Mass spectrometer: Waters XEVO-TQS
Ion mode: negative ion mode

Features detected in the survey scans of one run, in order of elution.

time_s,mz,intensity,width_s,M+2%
403,450.430,3.9e6,26,-
403,221.252,1.8e6,21,-
406,304.092,1.6e6,24,-
406,172.532,1.4e6,40,-
406,314.654,1.3e6,21,-
408,305.564,3.3e6,16,-
408,305.500,2.9e6,21,-
408,293.145,2.7e6,79,-
408,325.601,2.6e6,18,-
408,450.686,1.7e6,26,-
408,118.945,1.2e6,24,-
411,207.488,3.5e6,58,-
414,294.169,2.0e6,16,-
414,283.862,1.9e6,26,-
414,478.275,1.8e6,47,-
416,339.493,2.6e6,61,-
416,301.531,2.5e6,42,-
416,284.054,1.9e6,53,-
416,284.310,1.8e6,90,-
416,194.876,1.7e6,24,-
416,174.581,1.5e6,18,-
416,150.765,1.4e6,50,-
416,338.597,1.3e6,16,-
416,284.118,1.1e6,21,-
416,118.753,1.1e6,32,-
419,301.723,3.1e6,18,-
419,301.339,2.2e6,71,-
419,121.122,1.9e6,18,-
419,218.179,1.5e6,34,-
419,194.812,1.3e6,24,-
422,301.467,2.6e6,26,-
422,314.910,1.6e6,26,-
422,194.748,1.2e6,24,-
424,449.725,2.2e6,108,-
424,127.845,1.3e6,18,-
424,256.398,1.3e6,13,-
424,208.192,1.2e6,42,-
427,146.667,2.0e6,29,-
427,223.813,1.9e6,16,-
427,204.351,1.9e6,47,-
427,392.689,1.8e6,34,-
427,295.129,1.5e6,37,-
427,119.073,1.4e6,24,-
427,208.256,1.3e6,16,-
430,294.937,3.7e6,47,-
430,146.923,2.7e6,50,-
430,301.275,2.6e6,34,-
430,147.051,2.4e6,26,-
430,127.781,2.0e6,32,-
430,223.685,1.9e6,32,-
430,223.557,1.7e6,40,-
430,172.660,1.7e6,18,-
430,127.909,1.6e6,16,-
432,221.828,2.4e6,21,-
432,207.296,2.1e6,32,-
432,256.078,2.0e6,58,-
432,295.193,1.8e6,16,-
432,225.797,1.5e6,42,-
432,223.365,1.3e6,18,-
435,314.718,2.0e6,34,-
435,121.250,1.8e6,37,-
435,221.700,1.6e6,24,-
435,225.925,1.3e6,24,-
435,217.475,1.1e6,16,-
437,223.493,2.4e6,42,-
437,305.756,1.7e6,21,-
437,154.734,1.6e6,13,-
440,301.915,2.4e6,50,-
440,179.318,2.3e6,40,-
440,312.990,2.2e6,40,-
440,214.210,2.1e6,26,-
440,223.621,2.0e6,42,-
440,165.298,1.6e6,47,-
443,304.028,3.2e6,34,-
443,146.603,2.8e6,18,-
443,178.614,2.2e6,50,-
443,223.749,1.9e6,42,-
443,146.859,1.9e6,45,-
443,301.979,1.6e6,29,-
443,218.051,1.1e6,34,-
445,134.887,2.2e6,18,-
445,314.334,1.8e6,16,-
445,123.363,1.8e6,82,-
445,294.169,1.7e6,29,-
445,212.225,1.7e6,55,-
445,216.258,1.5e6,21,-
445,303.131,1.3e6,16,-
448,314.462,2.2e6,32,-
448,115.360,2.0e6,21,-
448,304.092,1.8e6,29,-
451,172.468,1.5e6,21,-
453,58.442,1.9e6,100,-
453,296.474,1.7e6,50,-
453,165.362,1.7e6,21,-
453,283.734,1.5e6,18,-
456,128.037,1.6e6,11,-
456,121.058,1.6e6,29,-
459,118.753,1.9e6,26,-
459,135.015,1.4e6,47,-
464,301.723,2.4e6,63,-
464,314.590,2.2e6,55,-
464,314.847,2.1e6,21,-
464,305.948,1.4e6,21,-
466,324.577,2.9e6,16,-
466,312.798,2.8e6,84,-
466,311.518,2.7e6,61,-
466,314.654,2.3e6,45,-
466,119.201,2.2e6,47,-
466,312.670,2.1e6,53,-
466,119.073,1.8e6,21,-
466,264.977,1.5e6,16,-
466,311.902,1.5e6,18,-
466,197.052,1.5e6,16,-
469,195.196,4.3e6,8,-
469,254.606,3.3e6,21,-
469,134.823,2.3e6,37,-
469,210.817,1.9e6,21,-
469,134.759,1.8e6,26,-
469,118.881,1.6e6,74,-
469,128.101,1.4e6,26,-
472,339.429,2.4e6,29,-
472,236.937,1.9e6,16,-
474,312.542,2.2e6,66,-
474,118.945,2.0e6,61,-
474,215.234,1.7e6,58,-
474,297.306,1.4e6,34,-
477,165.298,2.7e6,32,-
477,312.606,2.3e6,66,-
477,115.360,1.8e6,11,-
477,301.915,1.8e6,66,-
480,324.513,2.1e6,42,-
480,120.802,1.6e6,13,-
480,136.680,1.5e6,29,-
482,164.786,3.4e6,79,-
482,118.817,2.4e6,63,-
482,325.537,2.2e6,74,-
482,94.488,2.2e6,32,-
482,137.000,2.0e6,32,-
482,392.305,1.7e6,26,-
485,78.546,4.1e6,16,-
485,78.802,4.1e6,24,-
485,78.610,3.6e6,18,-
485,174.645,3.5e6,24,-
485,174.773,3.1e6,18,-
485,165.170,3.1e6,47,-
485,305.692,2.8e6,42,-
485,174.965,2.4e6,47,-
485,449.981,2.3e6,40,-
485,79.250,2.2e6,24,-
485,119.137,2.1e6,40,-
485,305.628,2.1e6,92,-
485,223.749,1.7e6,18,-
485,297.242,1.6e6,24,-
485,120.866,1.5e6,24,-
485,392.561,1.4e6,18,-
485,174.517,1.3e6,26,-
485,305.308,1.2e6,34,-
488,78.866,4.1e6,13,-
488,78.930,3.9e6,13,-
488,338.853,3.3e6,42,-
488,78.674,3.2e6,13,-
488,79.186,3.0e6,16,-
488,164.658,2.9e6,55,-
488,283.670,2.8e6,71,-
488,120.930,2.6e6,18,-
488,303.195,2.3e6,40,-
488,221.892,1.7e6,26,-
488,223.813,1.7e6,16,-
488,296.346,1.6e6,29,-
488,118.689,1.4e6,42,-
488,265.105,1.2e6,24,-
490,293.145,1.6e6,13,-
490,165.362,1.5e6,13,-
493,78.482,2.7e6,47,-
493,164.529,2.1e6,40,-
493,264.977,1.8e6,32,-
493,303.131,1.5e6,24,-
493,311.710,1.5e6,32,-
493,195.260,1.4e6,37,-
495,165.106,3.3e6,66,-
495,164.593,3.1e6,42,-
495,197.244,2.9e6,18,-
495,305.948,2.2e6,63,-
495,305.244,2.0e6,145,-
495,301.403,1.7e6,92,-
495,121.250,1.7e6,24,-
495,301.467,1.7e6,53,-
495,314.910,1.4e6,21,-
498,196.732,1.9e6,32,-
498,128.101,1.6e6,37,-
498,314.654,1.2e6,18,-
501,305.564,2.5e6,58,-
501,154.734,2.5e6,50,-
501,293.081,2.4e6,50,-
501,450.622,1.8e6,47,-
501,194.491,1.7e6,69,-
501,305.372,1.7e6,32,-
501,305.500,1.6e6,74,-
501,305.884,1.6e6,34,-
501,314.847,1.2e6,16,-
503,338.597,1.5e6,58,-
503,208.128,1.5e6,82,-
509,197.052,2.1e6,29,-
509,311.646,1.9e6,29,-
509,305.756,1.6e6,21,-
509,223.621,1.5e6,16,-
509,282.582,1.0e6,16,-
511,154.798,3.4e6,42,-
511,196.860,2.3e6,79,-
511,214.274,2.2e6,45,-
511,154.542,1.9e6,16,-
511,450.558,1.6e6,21,-
511,119.265,1.6e6,42,-
511,76.881,1.4e6,32,-
511,478.339,1.1e6,34,-
514,127.973,2.7e6,18,-
514,154.478,2.1e6,40,-
514,121.058,1.3e6,16,-
514,137.064,1.3e6,24,-
516,126.116,2.9e6,29,-
516,154.670,2.8e6,47,-
516,301.531,2.4e6,63,-
516,137.128,1.5e6,63,-
519,312.478,2.0e6,79,-
519,223.877,1.7e6,24,-
519,155.182,1.1e6,47,-
519,314.462,1.1e6,18,-
522,196.924,2.7e6,42,-
522,233.096,2.3e6,47,-
522,197.180,2.0e6,29,-
522,232.839,1.9e6,18,-
522,255.630,1.8e6,21,-
522,305.436,1.8e6,32,-
522,120.994,1.6e6,16,-
522,196.476,1.5e6,21,-
522,120.930,1.4e6,18,-
522,304.092,1.3e6,32,-
522,305.884,1.3e6,18,-
522,314.590,9.9e5,16,-
524,194.940,3.2e6,13,-
524,154.990,2.6e6,58,-
524,301.659,2.2e6,13,-
524,155.054,2.1e6,105,-
524,297.242,1.9e6,18,-
524,78.610,1.9e6,18,-
524,223.685,1.3e6,24,-
527,172.980,3.7e6,34,-
527,94.552,3.6e6,40,-
527,208.896,2.4e6,29,-
527,127.781,2.0e6,47,-
527,179.382,1.3e6,24,-
527,232.967,1.3e6,16,-
527,208.704,1.2e6,24,-
530,172.852,3.4e6,87,-
530,172.468,2.9e6,45,-
530,172.404,2.8e6,29,-
530,154.862,2.3e6,90,-
530,172.532,2.3e6,87,-
530,174.837,1.9e6,21,-
530,301.339,1.8e6,42,-
530,310.429,1.4e6,24,-
530,312.030,1.3e6,21,-
530,314.718,1.2e6,13,-
532,123.939,4.3e6,16,-
532,172.596,3.4e6,61,-
532,207.680,3.3e6,16,-
532,164.529,2.1e6,16,-
532,155.118,2.0e6,82,-
532,305.308,1.8e6,26,-
532,212.289,1.7e6,16,-
532,265.169,1.6e6,26,-
532,314.782,1.3e6,34,-
532,265.105,1.1e6,34,-
535,173.236,2.7e6,16,-
535,155.246,1.7e6,21,-
535,121.122,1.5e6,16,-
538,232.583,2.0e6,34,-
538,127.845,1.5e6,16,-
538,196.604,9.6e5,21,-
540,173.172,3.2e6,16,-
540,312.862,1.5e6,26,-
540,265.041,1.3e6,21,-
540,127.588,1.1e6,18,-
543,172.788,3.8e6,40,-
543,172.916,3.6e6,32,-
543,303.964,2.1e6,55,-
543,293.145,2.0e6,26,-
543,284.054,1.6e6,16,-
543,250.893,1.4e6,24,-
543,301.723,1.3e6,16,-
543,301.403,1.1e6,34,-
545,173.108,3.3e6,45,-
545,172.724,3.2e6,82,-
545,208.064,1.9e6,76,-
545,136.936,1.4e6,21,-
545,301.787,1.2e6,32,-
548,340.133,1.6e6,21,-
551,95.256,3.7e6,92,-
551,172.660,3.7e6,21,-
553,95.320,2.6e6,53,-
553,207.488,1.6e6,79,-
556,292.312,2.2e6,34,-
556,118.561,9.7e5,16,-
559,118.689,2.0e6,92,-
561,208.000,2.6e6,45,-
561,94.424,1.7e6,66,-
564,141.225,1.8e6,61,-
564,117.345,1.5e6,26,-
567,207.616,2.7e6,47,-
567,232.967,1.8e6,13,-
569,118.945,2.5e6,119,-
569,293.081,2.3e6,50,-
569,118.881,2.2e6,40,-
569,303.644,1.7e6,29,-
569,266.961,1.5e6,29,-
574,312.606,1.7e6,16,-
574,154.542,1.6e6,37,-
574,327.266,1.5e6,24,-
577,214.402,2.5e6,37,-
577,146.859,1.6e6,16,-
577,212.353,1.5e6,34,-
577,305.756,1.4e6,45,-
580,118.753,2.8e6,55,-
580,123.363,1.1e6,26,-
582,118.817,2.6e6,26,-
582,478.851,2.0e6,21,-
582,76.625,1.9e6,34,-
582,212.417,1.8e6,53,-
582,215.170,1.7e6,26,-
585,76.881,2.4e6,45,-
585,268.946,2.4e6,37,-
588,76.753,2.6e6,37,-
588,118.625,1.9e6,84,-
588,340.389,1.7e6,24,-
593,77.009,2.8e6,37,-
593,268.818,2.1e6,26,-
593,77.201,1.6e6,42,-
596,119.073,2.3e6,69,-
596,76.561,2.1e6,63,-
596,214.274,1.9e6,24,-
596,227.270,1.3e6,18,-
598,119.137,2.3e6,166,-
598,76.817,2.0e6,58,-
601,269.202,2.6e6,84,-
601,147.115,2.1e6,32,-
601,269.266,1.9e6,29,-
601,146.795,1.9e6,18,-
601,296.474,1.8e6,74,-
601,147.051,1.7e6,29,-
601,125.540,1.6e6,42,-
601,310.429,1.5e6,18,-
603,151.405,2.5e6,26,-
603,77.073,2.0e6,32,-
603,340.581,2.0e6,24,-
603,123.427,2.0e6,45,-
603,295.193,2.0e6,26,-
606,125.476,2.1e6,26,-
606,125.412,1.7e6,16,-
609,76.945,2.6e6,40,-
609,118.881,2.0e6,55,-
609,179.895,2.0e6,26,-
609,179.639,1.3e6,24,-
611,421.176,2.4e6,37,-
611,256.655,1.7e6,24,-
611,341.157,1.6e6,29,-
614,264.977,2.2e6,29,-
614,452.350,1.9e6,53,-
614,172.980,1.7e6,18,-
617,268.754,2.4e6,34,-
617,146.731,2.4e6,21,-
617,280.853,2.2e6,24,-
617,452.222,1.9e6,18,-
617,95.320,1.8e6,16,-
617,326.754,1.5e6,42,-
617,297.882,1.5e6,34,-
617,223.685,1.3e6,26,-
619,269.394,1.7e6,24,-
622,223.813,2.7e6,21,-
622,312.734,2.3e6,40,-
622,150.445,2.1e6,16,-
622,269.074,2.0e6,45,-
622,180.151,1.9e6,55,-
622,297.690,1.8e6,50,-
622,632.284,1.7e6,21,-
622,265.169,1.3e6,18,-
625,312.670,3.1e6,155,-
625,266.769,2.6e6,92,-
625,452.030,2.3e6,24,-
625,253.133,1.9e6,47,-
625,340.581,1.9e6,32,-
625,313.374,1.8e6,24,-
625,227.270,1.8e6,21,-
625,216.835,1.4e6,32,-
625,266.641,1.4e6,32,-
627,269.010,3.3e6,132,-
627,421.111,1.1e6,21,-
630,297.626,2.8e6,42,-
630,264.785,1.8e6,13,-
632,215.042,2.5e6,32,-
632,298.074,2.0e6,79,-
